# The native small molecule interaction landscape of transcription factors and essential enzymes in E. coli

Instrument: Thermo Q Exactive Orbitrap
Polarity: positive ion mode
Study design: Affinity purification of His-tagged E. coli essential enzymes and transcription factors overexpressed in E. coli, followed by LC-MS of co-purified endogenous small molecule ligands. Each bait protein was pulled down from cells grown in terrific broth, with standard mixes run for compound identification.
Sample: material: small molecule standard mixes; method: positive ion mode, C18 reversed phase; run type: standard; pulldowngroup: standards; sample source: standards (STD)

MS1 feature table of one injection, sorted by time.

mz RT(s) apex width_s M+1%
559.257 207 5.8e5 4 22
376.045 207 5.2e5 5 -
245.024 207 3.4e5 5 -
376.081 207 2.9e5 5 -
306.084 207 2.7e5 4 -
189.076 207 2.6e5 5 -
227.013 207 2.4e5 4 -
288.113 207 2.2e5 4 -
271.078 207 2.0e5 5 -
213.640 207 2.0e5 4 -
479.100 208 1.7e6 4 26
392.185 208 4.9e5 7 22
449.138 208 3.2e5 4 -
478.091 208 2.3e5 3 -
173.961 208 2.0e5 7 -
253.016 209 1.2e6 5 10
369.042 209 3.8e5 4 -
280.993 209 2.6e5 5 -
235.005 209 2.6e5 4 -
163.075 209 2.5e5 6 -
267.031 209 2.4e5 5 -
167.107 211 1.2e6 5 10
173.081 211 4.6e5 4 -
264.144 211 3.8e5 4 -
153.091 211 3.0e5 5 11
187.097 211 2.4e5 4 -
269.100 211 2.2e5 4 -
342.264 212 2.3e6 6 20
324.196 212 3.8e5 5 23
224.128 212 2.5e5 315 -
215.128 218 7.1e5 4 12
214.090 218 3.4e5 6 11
472.249 221 2.7e5 7 31
336.175 225 7.1e6 6 27
272.128 225 1.1e6 4 17
226.123 226 2.4e5 4 -
337.144 227 2.7e5 10 27
187.096 228 9.2e7 5 10
278.160 228 4.3e7 5 13
283.115 228 3.4e7 5 13
361.058 228 3.8e6 5 14
345.086 228 1.1e6 5 15
389.089 228 6.4e5 3 -
402.061 228 4.7e5 5 20
276.232 228 3.7e5 4 16
209.078 228 3.5e5 5 -
300.029 228 3.3e5 5 -
543.241 228 3.1e5 4 -
299.089 228 2.9e5 6 -
261.133 228 2.9e5 4 -
303.102 228 2.8e5 4 -
318.040 228 2.7e5 5 -
267.141 228 2.6e5 5 -
359.062 228 2.0e5 5 -
328.061 228 2.0e5 4 -
218.190 228 2.0e5 5 -
185.096 229 8.3e5 5 16
203.107 229 8.2e5 5 15
445.150 229 5.0e5 3 -
303.031 229 3.2e5 5 -
292.175 229 2.7e5 5 -
235.063 230 1.2e6 6 8
457.152 230 5.1e5 4 23
213.146 230 4.0e5 5 10
225.089 230 3.9e5 5 13
249.078 230 3.1e5 6 -
247.063 231 2.0e6 5 8
261.079 231 6.8e5 5 8
157.122 231 5.7e5 5 10
305.136 231 3.7e5 5 -
209.154 231 2.8e5 5 13
357.172 231 2.4e5 4 -
345.136 231 2.3e5 4 -
229.052 231 2.1e5 5 -
195.136 232 1.6e6 6 11
273.079 232 6.1e5 7 11
369.173 232 6.1e5 4 19
279.193 232 4.7e5 7 17
177.055 232 3.4e5 6 12
221.190 232 3.0e5 8 17
357.136 232 2.9e5 5 21
245.079 232 2.8e5 4 -
203.180 232 2.2e5 8 15
316.207 234 3.7e5 5 26
246.243 234 3.1e5 6 14
226.181 235 3.1e5 4 13
255.160 235 3.1e5 5 13
268.155 235 2.4e5 5 -
158.154 236 1.5e6 6 11
279.102 238 3.1e5 7 20
209.117 241 1.5e6 5 12
320.259 241 6.7e5 5 22
223.133 241 3.3e5 7 12
225.149 242 5.3e7 5 14
247.131 242 1.3e7 5 14
207.138 242 1.2e7 5 14
325.073 242 9.9e6 5 16
193.123 242 4.0e6 5 14
290.248 242 3.2e6 5 21
151.112 242 3.0e6 5 14
169.086 242 1.9e6 5 10
175.112 242 1.5e6 5 12
232.206 242 1.5e6 5 15
309.101 242 9.7e5 5 15
366.077 242 6.8e5 5 23
323.078 242 6.4e5 5 -
315.045 242 6.2e5 5 14
165.128 242 6.0e5 5 12
320.071 242 4.3e5 5 15
327.112 242 4.0e5 5 -
324.076 242 3.9e5 5 -
293.124 242 3.3e5 5 -
279.068 242 2.8e5 5 -
281.068 242 2.3e5 5 -
329.069 242 2.3e5 5 -
252.138 243 3.9e6 5 24
198.185 243 4.1e5 5 15
239.164 243 4.0e5 5 17
201.112 243 3.8e5 4 -
292.175 243 3.7e5 4 -
237.057 243 2.8e5 5 -
179.107 243 2.6e5 7 15
297.131 243 2.5e5 4 -
311.134 243 2.4e5 5 22
274.120 243 2.3e5 5 20
362.175 243 2.0e5 4 -
481.225 244 3.2e5 4 -
223.064 244 2.4e5 12 -
167.143 245 3.5e6 5 12
443.233 245 1.3e6 4 30
185.154 245 7.7e5 5 12
303.089 245 5.1e5 5 -
239.107 245 2.4e5 5 -
330.222 246 6.0e5 7 26
319.094 246 4.9e5 5 20
439.233 246 3.1e5 4 22
285.112 247 2.9e5 5 -
346.275 248 1.8e6 5 24
279.196 248 8.5e5 4 18
335.183 248 5.5e5 5 17
319.188 248 3.4e5 5 17
251.128 248 3.3e5 5 -
267.196 248 2.6e5 7 17
297.206 248 2.4e5 6 -
423.183 248 2.4e5 4 -
231.068 248 2.2e5 6 -
369.134 248 2.1e5 5 -
311.186 249 1.3e7 4 19
333.168 249 4.3e6 5 19
153.128 249 4.1e6 5 12
209.118 249 1.9e6 4 13
249.079 249 1.9e6 7 10
255.123 249 1.3e6 4 14
237.112 249 1.1e6 5 15
293.175 249 9.3e5 5 19
263.094 249 6.1e5 7 12
316.264 249 5.2e5 5 23
191.107 249 4.3e5 5 15
181.122 249 3.7e5 6 12
159.138 249 2.9e5 6 -
361.168 249 2.4e5 4 -
383.116 249 2.2e5 4 -
397.131 249 2.1e5 4 -
277.180 250 1.8e6 5 19
203.107 250 1.1e6 5 13
161.096 250 9.4e5 5 12
165.055 250 9.1e5 5 -
221.118 250 5.5e5 5 13
299.162 250 5.2e5 5 -
238.144 250 2.0e5 4 -
362.175 251 5.0e6 5 26
317.173 251 1.0e6 5 19
384.157 251 8.9e5 4 23
381.136 251 2.2e5 4 -
211.133 252 7.1e5 5 12
334.274 252 3.9e5 5 24
195.138 253 1.2e6 5 13
249.146 253 6.3e5 4 12
383.188 253 4.5e5 4 -
346.223 253 3.7e5 5 -
227.164 253 2.0e5 5 -
167.143 254 3.9e7 5 12
207.136 254 1.6e7 5 12
185.154 254 1.1e7 6 13
391.282 254 3.4e6 4 23
285.078 254 2.2e6 5 12
469.225 254 1.2e6 4 27
303.089 254 9.2e5 5 13
150.136 254 8.0e5 5 8
257.084 254 7.8e5 5 10
239.073 254 5.2e5 4 12
304.264 254 4.8e5 5 22
368.238 254 4.3e5 8 27
363.092 254 4.1e5 4 16
280.076 254 3.6e5 4 -
369.300 254 3.4e5 4 -
241.111 254 3.1e5 4 -
269.106 254 2.7e5 5 14
317.105 254 2.5e5 5 16
223.101 254 2.5e5 4 -
378.170 254 2.5e5 5 28
271.099 254 2.5e5 5 -
246.222 254 2.2e5 5 -
263.168 254 2.1e5 6 13
295.191 255 8.8e5 8 18
209.154 255 2.4e5 7 16
358.223 255 2.1e5 5 16
265.180 256 6.3e5 6 15
321.204 256 4.2e5 7 19
344.238 257 5.0e6 5 26
321.243 257 7.0e5 4 23
303.232 257 4.2e5 4 20
513.234 257 3.2e5 5 31
361.235 257 2.9e5 5 -
415.212 258 2.4e6 5 28
437.194 258 2.1e5 5 27
405.291 260 7.7e5 5 30
195.102 260 7.0e5 5 12
167.071 260 3.1e5 7 -
330.207 260 2.6e5 4 23
235.097 260 2.2e5 5 -
293.175 261 1.5e6 6 18
219.175 261 9.8e5 10 16
315.157 261 2.5e5 7 18
370.254 262 1.6e6 7 30
203.180 262 1.4e6 14 16
199.170 262 4.3e5 7 13
237.185 262 3.7e5 11 18
431.307 262 3.1e5 6 32
239.162 262 2.3e5 9 13
375.200 262 2.2e5 6 -
263.094 263 2.0e6 10 11
277.110 263 8.4e5 10 11
221.190 263 4.6e5 14 17
245.084 263 2.6e5 9 -
371.189 263 2.5e5 4 19
261.183 263 2.1e5 14 15
403.215 263 2.1e5 4 22
237.149 264 9.4e5 5 14
325.202 264 8.3e5 4 18
387.194 264 6.9e5 5 22
435.301 264 6.8e5 5 31
347.184 264 2.3e5 7 -
274.274 265 4.4e6 8 17
379.155 265 2.1e5 4 -
279.194 265 2.0e5 6 -
244.206 266 1.4e6 5 18
173.154 267 6.9e5 10 12
510.264 267 5.4e5 6 37
461.316 267 3.3e5 5 31
406.353 267 2.0e5 6 24
325.162 268 3.5e7 5 17
290.269 268 1.5e6 7 15
515.230 268 7.2e5 4 -
387.132 268 5.3e5 5 17
348.238 268 3.6e5 5 -
444.108 268 3.0e5 4 25
389.198 268 2.4e5 5 25
450.379 268 2.2e5 6 23
237.109 268 2.0e5 4 -
249.079 268 2.0e5 5 -
215.128 269 5.8e7 5 12
320.207 269 4.3e7 5 16
230.248 269 3.4e6 6 15
403.105 269 1.8e6 5 19
334.222 269 6.6e5 5 13
627.335 269 4.0e5 4 -
152.505 269 3.0e5 5 -
395.363 270 6.5e6 5 27
358.253 270 2.3e6 7 28
354.285 270 8.5e5 5 21
417.345 270 3.4e5 5 23
359.240 270 2.8e5 5 -
205.195 270 2.7e5 15 17
223.064 270 2.7e5 9 -
258.279 271 5.0e5 6 20
419.305 271 3.8e5 5 29
443.183 271 2.0e5 5 -
414.279 272 1.0e6 5 31
344.222 272 9.6e5 4 26
363.251 272 4.0e5 5 23
248.201 272 3.6e5 5 -
341.269 272 2.6e5 6 -
327.078 272 2.1e5 4 -
203.107 273 2.0e5 5 -
235.170 274 2.4e6 5 16
235.112 274 8.2e5 5 19
195.175 274 8.1e5 5 14
271.191 276 1.3e6 4 17
440.296 277 5.6e5 6 46
449.317 277 2.8e5 6 32
249.185 278 7.9e5 6 18
471.244 278 2.3e5 6 36
485.260 279 5.3e5 4 35
245.096 280 2.8e5 6 -
263.107 280 2.5e5 4 -
274.217 281 3.0e5 4 19
281.173 281 2.8e5 7 14
277.110 284 2.1e5 6 -
372.269 286 5.1e5 8 32
342.244 286 2.1e5 4 27
358.238 287 5.5e6 4 24
380.220 287 1.0e6 4 24
428.296 287 3.4e5 6 35
239.201 287 2.5e5 6 -
221.190 288 6.3e5 14 15
261.183 288 5.7e5 6 18
203.180 288 5.6e5 11 15
200.201 290 2.5e5 6 -
304.300 290 2.0e5 10 23
301.142 291 3.7e6 7 17
279.160 291 2.1e6 7 18
205.086 291 1.3e6 6 13
379.084 291 3.5e5 7 19
163.039 291 2.1e5 7 -
384.254 292 2.3e6 7 25
406.236 292 3.8e5 6 28
271.227 293 2.3e5 9 15
293.209 293 2.2e5 12 16
280.264 294 2.2e5 17 22
299.062 295 2.6e5 8 -
297.083 295 2.2e5 7 -
239.180 297 2.4e5 6 -
267.175 297 2.0e5 6 -
191.143 300 2.7e5 7 14
302.306 301 1.1e6 8 19
372.254 302 6.1e5 4 27
318.301 302 4.4e5 8 17
258.280 306 2.9e5 8 17
226.952 306 2.0e5 7 -
506.328 308 2.0e5 6 35
309.204 309 1.4e6 6 17
199.170 309 5.6e5 6 12
267.175 309 5.2e5 6 18
425.215 311 3.0e5 7 23
403.233 311 2.4e5 6 17
507.338 317 2.0e5 7 38
245.188 318 5.9e5 8 15
205.195 320 6.5e6 8 16
228.233 320 6.7e5 10 15
323.131 320 2.9e5 6 15
305.120 320 2.5e5 6 -
371.102 323 2.2e5 15 29
592.542 324 6.4e5 6 38
321.241 324 2.1e5 22 19
223.064 328 6.8e5 7 -
237.080 328 4.7e5 7 -
225.043 328 2.7e5 7 -
335.096 328 2.4e5 6 15
251.047 329 2.6e5 6 -
427.246 330 9.5e5 4 26
407.280 330 8.5e5 6 24
429.262 330 8.1e5 14 27
405.264 330 3.7e5 6 27
243.175 332 3.6e5 6 20
244.206 335 2.4e5 6 -
424.364 337 3.2e5 9 25
285.243 337 3.2e5 7 16
325.236 337 2.6e5 7 17
468.390 338 6.1e5 9 27
512.417 338 6.0e5 10 28
556.443 338 4.0e5 12 33
600.469 338 2.7e5 13 35
429.319 338 2.0e5 9 24
314.248 339 2.3e5 4 -
389.269 341 8.8e5 11 26
330.337 342 3.0e5 10 20
427.246 344 7.9e5 7 27
405.264 344 3.3e5 7 29
637.306 348 3.8e6 5 37
654.332 348 8.8e5 5 37
659.288 348 6.7e5 5 38
321.261 349 4.6e5 58 -
371.101 349 3.8e5 6 31
355.070 349 2.5e5 6 23
475.298 350 7.0e5 12 33
315.253 351 9.2e6 5 19
337.235 351 4.7e6 5 19
259.190 351 1.6e6 5 15
273.206 351 8.0e5 5 17
332.280 351 3.4e5 5 -
203.128 351 2.7e5 5 -
415.178 351 2.2e5 5 -
226.952 352 2.7e5 4 -
355.282 352 2.4e5 13 17
280.264 352 2.1e5 14 20
482.405 353 1.3e6 10 29
570.458 353 6.8e5 10 34
443.335 353 5.1e5 10 26
614.484 353 4.8e5 10 34
399.308 353 3.1e5 10 26
658.511 353 3.0e5 10 41
487.361 353 3.0e5 10 31
526.432 354 1.0e6 10 30
438.379 354 8.3e5 10 27
339.272 354 4.2e5 78 -
394.353 354 2.4e5 10 -
404.301 356 3.5e5 5 23
271.190 356 3.4e5 5 -
300.290 356 2.7e5 5 21
